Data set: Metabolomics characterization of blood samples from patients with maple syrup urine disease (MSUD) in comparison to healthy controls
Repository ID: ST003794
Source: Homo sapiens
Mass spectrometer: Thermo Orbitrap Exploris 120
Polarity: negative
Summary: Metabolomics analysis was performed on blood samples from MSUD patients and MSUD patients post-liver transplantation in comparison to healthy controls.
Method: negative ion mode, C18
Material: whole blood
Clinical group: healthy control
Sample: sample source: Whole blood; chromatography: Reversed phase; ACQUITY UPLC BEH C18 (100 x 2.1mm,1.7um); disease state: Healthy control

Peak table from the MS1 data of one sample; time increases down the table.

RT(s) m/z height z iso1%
107 223.0976 8.0e4 - -
107 125.0972 5.4e4 - -
107 224.0928 2.8e5 - -
107 562.2436 2.0e5 1 26
107 217.0176 1.9e5 - -
107 254.6229 1.7e5 - -
107 255.1240 9.8e4 - -
107 299.1501 7.6e4 - -
107 446.1958 7.2e4 - -
107 165.1285 5.8e4 - -
108 227.1289 3.6e5 1 18
108 582.2689 1.7e5 - -
108 383.1534 9.9e4 - -
108 174.0242 9.2e4 - -
108 206.9407 9.1e4 - -
108 203.1076 8.0e4 - -
108 341.1141 6.9e4 - -
108 538.1463 6.5e4 - -
108 624.2428 6.3e4 - -
108 169.1234 5.8e4 - -
108 140.9305 5.4e4 - -
108 197.1183 3.0e5 - -
108 241.1445 1.9e5 - -
108 257.1395 1.6e5 - -
108 618.3073 1.6e5 - -
108 283.1551 1.5e5 - -
108 498.1915 1.2e5 - -
108 255.1602 1.1e5 - -
108 99.0451 7.2e4 - -
108 342.1014 7.1e4 - -
108 201.1496 6.8e4 - -
108 502.2230 3.3e5 1 30
108 215.1289 2.9e5 - -
108 195.1027 1.5e5 - -
108 588.2584 1.2e5 1 29
108 341.1969 9.0e4 - -
108 401.2181 8.6e4 - -
108 472.2116 7.2e4 - -
108 229.0176 6.6e4 - -
108 317.1607 5.7e4 - -
108 329.1607 5.7e4 - -
108 684.3172 5.5e4 - -
108 558.2125 5.3e4 - -
108 213.1132 6.0e5 1 11
108 301.2021 1.5e5 - -
108 352.0860 1.3e5 - -
108 610.3002 8.9e4 - -
108 357.1555 8.6e4 - -
108 570.2488 7.3e4 - -
109 213.0227 7.7e5 1 10
109 173.1183 4.2e5 1 10
109 539.1593 2.4e5 1 38
109 580.2530 2.4e5 1 26
109 297.1344 1.8e5 - -
109 202.9478 8.1e4 - -
109 525.1799 7.6e4 - -
109 440.1777 6.7e4 2 62
109 142.9249 7.0e5 - -
109 483.1329 3.2e5 1 25
109 221.1183 2.4e5 - -
109 263.6281 1.4e5 - -
109 229.9425 6.4e4 - -
109 682.3209 6.2e4 - -
109 218.9861 6.2e4 - -
109 470.2038 6.1e4 - -
109 578.2376 5.7e4 - -
109 202.0906 7.2e5 1 11
109 369.2282 4.1e5 1 22
109 205.9424 3.0e5 - -
109 141.9286 1.8e5 - -
109 369.1741 1.8e5 - -
109 182.9886 9.3e4 - -
109 465.2127 6.5e4 - -
109 249.1132 5.5e4 - -
109 391.2126 4.0e5 1 26
109 169.0870 2.3e5 - -
109 608.2481 2.2e5 - -
109 216.1063 1.9e5 - -
109 566.2743 1.9e5 - -
109 517.1748 9.7e4 - -
109 413.2545 8.9e4 - -
109 443.1560 7.6e4 - -
109 129.0921 7.4e4 - -
109 686.2967 7.1e4 - -
109 601.3233 7.1e4 - -
109 172.1165 5.9e4 - -
109 628.3474 5.6e4 - -
109 251.1289 5.2e4 - -
110 383.2076 6.9e5 1 25
110 205.1234 4.7e5 1 18
110 257.1759 4.5e5 1 13
110 165.0408 1.2e5 - -
110 269.1395 9.8e4 - -
110 526.2788 5.9e4 - -
110 347.1864 5.2e4 - -
110 259.1122 4.5e5 1 13
110 225.1245 4.4e5 - -
110 199.1340 4.3e5 1 13
110 537.1435 2.0e5 - -
110 462.2280 1.9e5 - -
